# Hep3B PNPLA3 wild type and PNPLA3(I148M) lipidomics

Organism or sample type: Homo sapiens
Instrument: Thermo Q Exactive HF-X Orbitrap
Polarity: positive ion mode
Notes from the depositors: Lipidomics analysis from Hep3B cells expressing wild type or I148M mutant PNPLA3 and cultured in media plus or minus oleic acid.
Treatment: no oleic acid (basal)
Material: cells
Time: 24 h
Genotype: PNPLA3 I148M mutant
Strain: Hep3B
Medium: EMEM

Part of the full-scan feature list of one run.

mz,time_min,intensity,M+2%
1010.910,21.69,3.6e6,-
922.875,21.69,2.6e6,-
220.455,21.69,7.7e5,-
686.657,21.69,6.8e5,-
716.630,21.69,6.0e5,-
290.269,21.69,6.0e5,-
1053.929,21.69,5.2e5,-
663.609,21.70,1.4e6,-
1531.432,21.70,1.2e6,-
1300.262,21.72,4.2e6,-
1338.273,21.72,4.0e6,59
680.633,21.72,3.2e6,-
383.367,21.72,2.5e6,-
758.680,21.72,2.2e6,-
759.674,21.72,2.1e6,-
1352.293,21.72,1.6e6,-
1302.272,21.72,1.5e6,-
972.895,21.73,6.2e6,-
1316.295,21.73,6.1e6,38
1331.224,21.73,2.4e6,-
221.226,21.73,2.1e6,-
369.216,21.73,1.6e6,-
975.901,21.73,7.0e5,-
247.242,21.75,5.6e6,-
674.671,21.75,5.4e6,-
273.257,21.75,4.5e6,-
217.195,21.75,3.4e6,-
367.286,21.75,3.0e6,-
1982.920,21.75,3.0e6,-
371.434,21.75,2.9e6,-
313.288,21.75,2.9e6,-
1353.296,21.75,2.2e6,-
255.210,21.75,1.5e6,-
235.242,21.75,1.4e6,-
220.543,21.75,1.1e6,-
1309.250,21.76,5.3e6,61
229.195,21.76,4.9e6,-
233.226,21.76,4.4e6,-
219.211,21.76,4.3e6,-
203.179,21.76,4.1e6,-
